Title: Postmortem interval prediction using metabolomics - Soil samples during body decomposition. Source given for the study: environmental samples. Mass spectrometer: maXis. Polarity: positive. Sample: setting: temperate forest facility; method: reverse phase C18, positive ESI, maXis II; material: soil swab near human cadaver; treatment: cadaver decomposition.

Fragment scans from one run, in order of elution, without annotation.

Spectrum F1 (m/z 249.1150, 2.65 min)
Ion m/z	249.119	189.045	207.058	233.072	227.106	193.037	95.088	174.066	194.093	231.051	161.062	163.072	189.093	247.065	187.035	184.899	213.112	181.058
int	100.0	34.2	19.5	18.6	14.6	9.9	9.5	9.2	8.9	8.9	7.6	7.5	5.6	5.0	4.9	4.2	2.9	2.0

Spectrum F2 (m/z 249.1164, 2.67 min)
Ion m/z	189.048	233.073	181.070	174.081	207.062	215.028	231.074	231.033	141.069	205.063	227.106	173.015	199.080	207.026	207.089	203.076	145.092	187.064	191.068	88.066	157.060	189.084	161.046	84.069	178.989	205.095	183.074	241.056
int	100.0	71.5	44.4	42.5	32.7	32.7	32.2	31.3	30.8	30.8	29.4	28.5	28.5	27.6	26.6	25.7	25.2	25.2	25.2	23.8	23.4	23.4	22.9	22.4	22.0	21.0	20.6	20.6

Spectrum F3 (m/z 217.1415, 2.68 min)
Ion m/z	105.035	197.009	217.144	215.028	97.063	178.060	198.006	185.058	201.117	123.101	98.108
int	100.0	73.7	54.6	48.7	45.4	38.1	33.5	27.0	26.3	25.0	24.3

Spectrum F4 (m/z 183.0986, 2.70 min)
Ion m/z	183.096	109.062	137.081	141.936	97.972	112.957	167.103
int	100.0	10.5	8.3	8.3	5.9	4.9	4.5

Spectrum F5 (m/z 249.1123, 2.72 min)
Ion m/z	233.064	204.082	95.087	207.094	161.083	111.081	187.067	216.065	172.061	223.075	159.055	173.059	170.067	205.110	183.099	227.061	162.095	163.074	175.099	124.082	167.048	160.978	207.042	128.063	188.080	247.136
int	100.0	72.2	71.3	68.5	58.3	52.8	49.1	49.1	47.2	46.3	44.4	44.4	41.6	40.7	38.9	38.9	36.1	36.1	36.1	35.2	34.3	32.4	30.5	25.0	20.4	15.7

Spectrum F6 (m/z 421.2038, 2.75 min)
Ion m/z	421.202	271.130	203.059	403.209	149.018	189.049	374.089	275.105	254.101	401.231	181.043	155.073	233.072	159.083	249.079	364.172	209.085	307.112	319.177	385.116	250.134	295.115	193.046
int	100.0	12.9	10.8	10.8	10.0	10.0	10.0	7.7	7.5	7.4	7.1	6.8	6.8	6.6	6.3	5.2	5.1	5.1	4.6	4.5	4.2	2.8	1.7

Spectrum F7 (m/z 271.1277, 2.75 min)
Ion m/z	271.128	233.069	251.080	189.040	207.050	249.121	234.080	196.091	249.097	227.104	183.146	189.111	220.047	202.047	155.089	211.188	183.080	240.113	111.119	181.039	188.996	269.130	215.065	267.032	269.270	212.158	248.062	253.074
int	100.0	77.4	33.0	29.3	22.4	18.7	18.4	15.0	12.8	12.0	11.5	11.4	10.7	9.1	8.8	8.8	8.6	8.3	8.1	8.1	8.1	8.1	7.6	7.3	7.3	6.8	6.8	6.8

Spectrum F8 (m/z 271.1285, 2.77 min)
Ion m/z	251.084	207.051	233.069	267.023	225.119	207.035	255.152	150.052	203.031	149.070	169.100	177.138	251.022	243.104	249.112	215.072	261.104	121.105	211.100	252.098	152.062	170.817	215.094	187.001	212.068	259.051	176.077	250.876
int	100.0	74.1	71.0	62.6	57.2	55.7	51.9	45.8	43.5	42.7	42.0	41.2	41.2	40.5	40.5	39.7	39.7	34.4	34.4	32.8	32.0	29.0	28.2	25.2	25.2	21.4	20.6	13.0

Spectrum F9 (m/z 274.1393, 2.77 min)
Ion m/z	123.118	125.058	255.118	203.112	218.064	152.102	171.080	181.085	246.114	188.067	268.873	233.973	105.033	208.057	239.080	194.236	165.047	241.124
int	100.0	92.9	92.9	85.8	85.8	80.4	75.0	71.4	71.4	66.1	64.3	62.5	57.2	57.2	39.3	30.4	28.6	26.8

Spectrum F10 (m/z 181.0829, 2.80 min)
Ion m/z	181.082	123.077	171.061	163.114	121.107	105.026	159.971
int	100.0	18.7	14.6	13.7	12.2	12.0	7.7

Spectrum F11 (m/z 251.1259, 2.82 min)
Ion m/z	251.124	235.124	183.099	115.072	124.049	93.886	219.101	247.082	248.091	126.068	183.983	191.106	185.089	192.901	249.066	159.001	188.069	232.035	124.030	216.020	233.157	163.076	235.087
int	100.0	6.2	3.9	3.8	3.8	3.7	3.7	3.7	3.7	3.6	3.6	3.6	3.4	3.4	3.3	3.1	2.5	2.5	2.2	2.2	2.2	1.8	1.6

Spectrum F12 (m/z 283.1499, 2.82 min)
Ion m/z	283.154	215.022	265.255	123.045	247.136	161.985	123.030	238.043	160.992	99.044	183.085	157.120	123.122	173.144	187.016	121.026	199.166	183.068	103.070	121.085	264.143	209.058	263.102	181.115	264.111	265.146	167.148	247.237
int	100.0	57.1	41.9	38.7	27.6	20.8	20.3	19.1	18.9	18.6	18.6	17.4	15.5	15.5	15.3	14.8	14.8	14.3	14.0	14.0	13.8	13.3	13.3	12.8	12.8	12.8	12.6	12.3

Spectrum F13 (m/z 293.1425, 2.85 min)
Ion m/z	293.145	189.045	277.106	233.069	251.074	207.049	251.045	188.101	275.136	220.099	277.176	252.084	271.111	277.082	277.161	291.224	151.022	275.166	149.054	189.020	190.026	251.099	273.150	274.163	269.004	241.982
int	100.0	58.5	44.7	37.3	33.1	29.6	26.4	22.5	21.9	17.4	17.0	16.7	16.7	15.8	14.5	14.5	14.1	14.1	13.5	12.9	12.9	10.9	10.9	8.7	8.4	7.4

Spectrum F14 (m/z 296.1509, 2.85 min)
Ion m/z	296.153	277.187	267.192	173.125	185.094	209.077	256.115	160.126	181.051	189.037	264.093	229.044	278.195	280.116	181.108	111.074	260.169	213.154	234.161	252.077	183.070	239.237	259.089	267.041	235.092	235.057	278.106	165.040
int	100.0	16.5	13.4	13.0	13.0	12.5	11.9	11.7	11.3	11.3	11.3	11.0	11.0	10.6	10.4	10.0	9.5	9.3	9.3	9.1	8.7	8.4	8.4	7.6	6.9	6.5	6.5	6.1

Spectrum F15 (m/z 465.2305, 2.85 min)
Ion m/z	465.228	323.137	253.138	463.228	181.052	217.123	237.071	463.203	153.126	229.073	279.124	249.115	308.997	423.217	181.033	319.093	133.053	182.058	449.169	217.065	237.116	225.051	234.052	331.102	461.194	383.094	105.033	414.746
int	100.0	7.2	6.1	5.4	5.2	4.8	4.3	3.9	3.9	3.5	3.2	3.0	2.8	2.8	2.7	2.7	2.6	2.6	2.6	2.5	2.5	2.4	2.4	2.3	2.3	2.3	2.1	2.1

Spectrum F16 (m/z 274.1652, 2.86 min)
Ion m/z	133.082	177.115	179.094	189.969	155.103	249.036	89.056	116.037	272.154	105.029	177.088	116.062	151.030	229.099	254.195	236.172	171.142	134.084	133.824
int	100.0	98.3	66.4	62.2	60.5	55.5	54.6	44.6	44.6	43.7	42.0	39.5	36.1	33.6	31.9	26.9	24.4	21.0	14.3

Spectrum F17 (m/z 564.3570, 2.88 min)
Ion m/z	564.350	319.110	547.323	337.112	365.137	133.088	249.118	263.080	338.112	227.065	548.339	177.113	271.075	291.032	267.104	251.108	251.125	301.101	337.076	165.025	365.100	245.065	255.113	405.163	459.207	249.079	261.073	271.095
int	100.0	44.1	40.1	35.4	18.5	18.4	16.9	16.3	14.8	14.2	14.0	13.4	13.2	12.2	11.5	11.4	11.0	10.7	10.5	8.9	8.3	8.2	8.0	8.0	7.7	7.6	7.6	7.3

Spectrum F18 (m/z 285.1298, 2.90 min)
Ion m/z	285.127	283.149	185.115	159.066	251.130	124.032	213.116	94.081	139.108	225.041	264.094	209.063	217.119	133.055	253.077	245.064	173.161	267.151	266.256	207.103	219.100	218.067	248.241	149.133	168.137	177.120	199.171	279.072
int	100.0	18.5	14.2	11.1	11.1	9.8	9.5	9.2	9.1	9.1	9.1	9.0	8.8	8.3	8.3	8.2	7.5	7.5	7.1	6.8	6.6	6.4	6.3	6.2	6.2	5.8	5.6	5.2

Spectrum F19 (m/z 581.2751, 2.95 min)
Ion m/z	267.155	268.159	337.101	268.118	269.158
int	100.0	11.8	10.7	2.2	2.1

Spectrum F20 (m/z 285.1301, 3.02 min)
Ion m/z	285.127	283.149	269.111	261.226	152.065	195.134	283.101	180.114	149.134	196.093	248.243	240.107	269.150	163.076	238.177	251.128	97.098	186.142	168.128	247.248	251.076	278.883	265.253	283.207	197.191	213.199	133.085	186.981
int	100.0	27.6	21.2	14.4	13.6	13.2	13.0	12.4	11.7	10.8	10.8	10.5	10.3	9.0	9.0	9.0	8.5	8.5	8.3	8.1	8.1	8.0	7.6	7.6	7.1	6.8	6.3	6.3

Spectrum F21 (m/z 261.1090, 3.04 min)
Ion m/z	261.110	245.102	189.109	245.143	207.073	227.131	106.083	188.097	221.109	179.088	221.069	190.994	226.150	203.131	243.130	219.056	116.058	225.120	197.078	243.159	130.894
int	100.0	8.4	7.6	7.1	6.8	6.2	5.9	5.6	4.7	4.7	4.6	4.4	4.3	4.0	4.0	3.9	3.4	3.3	3.1	3.0	1.0

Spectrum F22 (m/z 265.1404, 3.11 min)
Ion m/z	265.139	205.085	105.034	249.145	209.127	191.118	141.091	249.119	247.060	260.036	97.064	173.059	246.134	247.238	190.063	103.038	263.110	167.100	225.089	228.174	191.015	228.134	205.062	231.125	206.088	217.081	214.994	262.145
int	100.0	2.5	2.0	1.4	1.2	1.1	1.1	1.0	1.0	0.9	0.9	0.9	0.8	0.8	0.8	0.7	0.7	0.7	0.7	0.6	0.6	0.6	0.6	0.6	0.6	0.6	0.5	0.5

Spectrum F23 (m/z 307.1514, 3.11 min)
Ion m/z	307.151	305.142	109.097	259.109	251.044	215.072	122.102	159.075	209.101	177.095	291.159	229.017	263.085	290.171	251.088	289.133	184.846	151.039	168.065	291.017	292.199	269.164	194.081	181.043	245.107	233.074	291.072	305.042
int	100.0	11.5	3.9	3.7	3.4	3.3	3.2	3.2	3.2	3.1	3.1	3.0	2.9	2.9	2.8	2.7	2.5	2.4	2.3	2.2	2.1	2.1	2.0	1.9	1.8	1.7	1.5	1.3

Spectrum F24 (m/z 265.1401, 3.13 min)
Ion m/z	265.140	249.144	173.060	249.110	205.067	218.042	105.040	246.134	93.054	215.058	223.060	190.877	159.075	223.098	236.091	167.096	263.121	189.122	99.034	207.129	205.128	219.066	225.102	176.033	221.104	247.128	209.111	191.064
int	100.0	4.2	2.9	2.8	1.4	1.3	1.3	1.1	1.0	1.0	1.0	1.0	0.9	0.9	0.9	0.9	0.8	0.8	0.8	0.8	0.8	0.8	0.8	0.7	0.7	0.7	0.6	0.6

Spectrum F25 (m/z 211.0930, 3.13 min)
Ion m/z	149.060	105.035	150.062	107.066	121.082	192.113	163.077	189.038	151.150	193.110	195.102	148.122	151.093
int	100.0	69.1	15.2	10.2	9.4	8.3	7.6	7.6	6.4	6.2	5.8	4.2	4.2

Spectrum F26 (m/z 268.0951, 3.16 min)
Ion m/z	209.111	249.111	249.070	251.123	250.145	190.057	180.015	249.140	205.120	210.120	251.170	107.041	189.094	268.096	163.110	167.111	263.085	95.046	232.139	81.062	209.150	101.060	183.112	133.072	207.115	266.142	237.089	193.038
int	100.0	65.8	36.1	36.1	32.4	31.0	30.6	30.6	30.1	30.1	30.1	29.2	29.2	28.7	27.3	26.9	26.9	25.5	25.0	24.5	24.5	24.1	24.1	23.6	23.6	23.2	22.7	22.2

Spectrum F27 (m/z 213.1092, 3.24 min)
Ion m/z	150.063	149.060	106.037	105.033	151.067	213.113
int	100.0	36.0	29.5	14.8	8.1	3.9

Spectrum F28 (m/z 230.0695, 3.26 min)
Ion m/z	105.034	230.068	215.017	197.010	106.037	160.989	150.062	149.059	225.057	212.095	207.049	179.000	181.038	178.977	163.023	220.026	216.019	145.021	217.031	214.983	217.003	211.087	213.099	151.067	223.032	196.962	199.017
int	100.0	82.5	54.2	39.9	31.7	27.5	26.8	23.9	17.0	14.6	12.8	11.9	10.3	8.7	6.6	6.4	5.7	5.3	5.0	4.8	4.6	3.9	3.9	3.8	3.3	3.3	2.9

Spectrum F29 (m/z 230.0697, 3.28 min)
Ion m/z	105.034	230.069	197.013	215.013	149.062	160.989	212.100	150.063	181.037	145.014	106.033	198.014	105.001	186.194	211.051	214.973	202.147	223.029	207.055	216.030	227.052	219.000	151.067	216.012	163.032	213.099	178.947	207.034
int	100.0	90.4	41.7	29.1	28.6	25.5	19.7	19.3	11.6	10.8	10.1	9.8	7.9	6.5	6.5	6.5	6.2	6.1	5.8	5.8	5.8	5.2	4.8	4.8	4.5	4.3	3.9	3.9

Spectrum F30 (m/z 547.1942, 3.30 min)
Ion m/z	337.102	338.108	233.077	337.029	339.116	234.082
int	100.0	17.6	14.7	4.1	4.1	2.4

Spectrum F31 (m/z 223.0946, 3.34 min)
Ion m/z	223.091	105.036	193.115	215.022	219.002	181.110	205.129	147.072	207.033	93.064	133.063
int	100.0	17.0	14.4	13.2	10.4	10.0	9.1	8.7	6.3	5.0	3.2

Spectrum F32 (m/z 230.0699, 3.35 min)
Ion m/z	211.174	189.114	197.012	189.063	99.954	193.113	175.137	108.086	203.095	169.121	181.051	146.974	217.049	175.016	181.029
int	100.0	97.4	92.3	87.1	79.4	78.2	74.4	70.5	70.5	62.8	58.9	48.7	38.4	33.3	16.7

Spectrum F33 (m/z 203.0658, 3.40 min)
Ion m/z	203.065	105.038	183.045	191.052	117.093	163.027	103.045	185.127	181.040	159.046	143.101	145.014
int	100.0	19.0	6.9	6.8	6.7	6.0	5.8	5.3	5.0	4.8	4.4	3.7

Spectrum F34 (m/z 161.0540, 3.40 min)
Ion m/z	161.053	132.958	105.033	99.082
int	100.0	16.1	14.5	11.9

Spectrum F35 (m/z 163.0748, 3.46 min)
Ion m/z	163.073	105.035	145.092	135.048
int	100.0	19.7	5.8	3.8

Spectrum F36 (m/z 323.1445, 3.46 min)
Ion m/z	323.147	123.054	173.058	265.240	156.991	277.176	267.121	321.018	135.060	179.093	105.028	99.048	187.146	283.269	321.152	318.123	157.086	209.110	141.099	275.013	305.160	149.051	321.070	213.144	215.127	193.118	303.168	321.256
int	100.0	4.8	4.7	4.6	4.3	4.2	3.8	3.8	3.7	3.4	3.3	3.3	3.3	3.3	3.1	3.1	2.9	2.6	2.6	2.5	2.4	2.3	2.3	2.1	2.0	1.6	1.4	1.1

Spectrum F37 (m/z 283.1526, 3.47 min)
Ion m/z	283.153	237.073	281.143	163.150	107.047	161.105	281.168	155.040	265.146	267.045	133.071	141.089	157.128	248.248	205.071	211.095	266.150	99.050	161.134	233.067	106.037	215.065	93.063	145.092	181.086	211.132	232.080	227.114
int	100.0	49.7	49.4	43.5	39.6	35.4	35.4	31.2	23.8	23.5	20.8	20.5	20.5	20.2	19.9	19.9	19.9	19.6	18.2	17.9	17.6	17.0	16.4	16.4	15.8	15.2	15.2	14.9

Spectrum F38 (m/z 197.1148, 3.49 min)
Ion m/z	197.116	161.109	181.089	95.085	106.040	172.947	147.047	191.983	105.005	105.027	179.058
int	100.0	10.8	10.5	9.9	8.7	8.7	8.5	7.8	7.0	7.0	6.1

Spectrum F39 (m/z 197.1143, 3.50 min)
Ion m/z	197.115	83.052	179.130	120.083	109.025	160.999	141.098	178.999
int	100.0	11.3	10.2	6.7	5.8	4.7	4.2	3.8

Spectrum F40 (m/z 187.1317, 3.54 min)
Ion m/z	187.130	169.120	163.105	181.117	93.067	95.081	111.111	131.061	146.084	145.101
int	100.0	14.7	10.6	9.1	7.9	7.0	6.2	5.8	5.0	3.1

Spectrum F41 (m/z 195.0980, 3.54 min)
Ion m/z	195.096	105.006	133.101	107.086	177.132	81.072	173.046	153.123	105.065	167.052
int	100.0	22.5	15.1	14.7	12.5	9.9	9.7	8.3	7.0	6.8

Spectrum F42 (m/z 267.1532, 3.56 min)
Ion m/z	267.156	207.093	201.105	187.114	215.059	257.180	250.084	160.993	203.024	193.063	159.070	183.102	139.113	177.993	263.061	251.198
int	100.0	12.1	9.0	8.3	6.7	5.9	5.7	5.6	5.5	4.6	4.5	4.5	4.4	4.2	3.7	3.0

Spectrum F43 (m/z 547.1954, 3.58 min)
Ion m/z	337.101	338.108	233.079	338.071	337.014	365.147
int	100.0	12.2	7.9	4.8	4.8	2.1

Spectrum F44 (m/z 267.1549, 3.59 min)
Ion m/z	267.155	173.115	105.031	233.184	209.097	247.219	177.016	251.159	238.988	207.100	249.179	209.118	185.069
int	100.0	13.0	10.5	10.5	10.4	10.4	10.0	9.6	9.2	7.3	7.3	6.6	2.8

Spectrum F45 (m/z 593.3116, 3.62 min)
Ion m/z	593.312	365.130	281.155	249.149	279.147	337.060	277.143	337.110	529.072	383.198	220.081	168.116	250.121	261.101	295.118	561.179	338.123	346.085	366.104	381.130	213.007	233.078	399.051	536.181	482.028	223.032	177.045	524.233
int	100.0	11.7	6.1	6.1	6.0	5.7	5.4	5.4	5.3	4.9	4.9	4.6	3.9	3.9	3.7	3.6	3.6	3.6	3.6	3.6	3.5	3.5	3.5	3.5	3.4	3.3	3.1	3.1

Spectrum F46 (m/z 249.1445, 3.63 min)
Ion m/z	249.141	214.979	207.113	159.082
int	100.0	10.0	9.2	5.8

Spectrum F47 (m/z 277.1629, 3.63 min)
Ion m/z	259.152	203.129	245.132	259.118	227.123	97.106	260.159	233.148	220.107	98.108	105.036	171.087	249.943	275.199	204.133	216.097	256.181	139.103	260.133	125.078	274.070	185.098	127.106	275.080	126.087	190.113	229.887	253.959
int	100.0	67.5	31.1	27.8	20.0	14.1	12.7	11.7	10.9	10.1	9.9	9.5	9.5	9.3	9.1	9.1	8.7	8.5	8.3	8.1	7.7	7.5	7.3	7.3	7.1	6.7	6.7	6.7

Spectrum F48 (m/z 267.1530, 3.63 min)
Ion m/z	267.152	265.140	249.151	165.038	175.046	222.903	192.066	157.078	207.012	192.178	126.093	252.145	263.077	178.080	197.007	206.068	169.075	261.109	218.086	239.154	265.261
int	100.0	19.6	17.1	13.4	13.2	13.0	11.5	11.3	9.2	9.0	8.4	8.1	7.7	7.5	7.5	7.1	6.7	6.7	6.1	4.6	4.2

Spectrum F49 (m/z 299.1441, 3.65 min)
Ion m/z	107.050	177.089	297.037	228.035	203.171	133.064	181.086	139.150	193.076	258.216	142.096	239.237	241.139	297.157	105.072	257.225	270.105	243.195	273.094	231.046	265.181	239.043	167.173	257.244	277.091	213.115	297.117	291.095
int	100.0	69.5	61.9	57.6	55.1	54.2	54.2	49.2	48.3	47.5	45.8	45.8	43.2	42.4	39.0	37.3	37.3	36.4	35.6	34.8	33.9	33.1	32.2	30.5	29.7	28.8	28.8	28.0

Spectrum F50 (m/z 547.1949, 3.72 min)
Ion m/z	337.103	338.110	233.077	277.145	545.267	339.106	339.075	335.175
int	100.0	19.5	15.7	3.1	2.7	2.5	2.4	2.0

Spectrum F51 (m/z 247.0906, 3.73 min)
Ion m/z	229.145	185.072	174.971	197.113	195.085	212.129	178.884	217.075	179.103	228.124	215.111	119.076
int	100.0	61.9	54.7	51.5	50.5	50.5	46.4	43.3	41.2	41.2	38.1	35.1
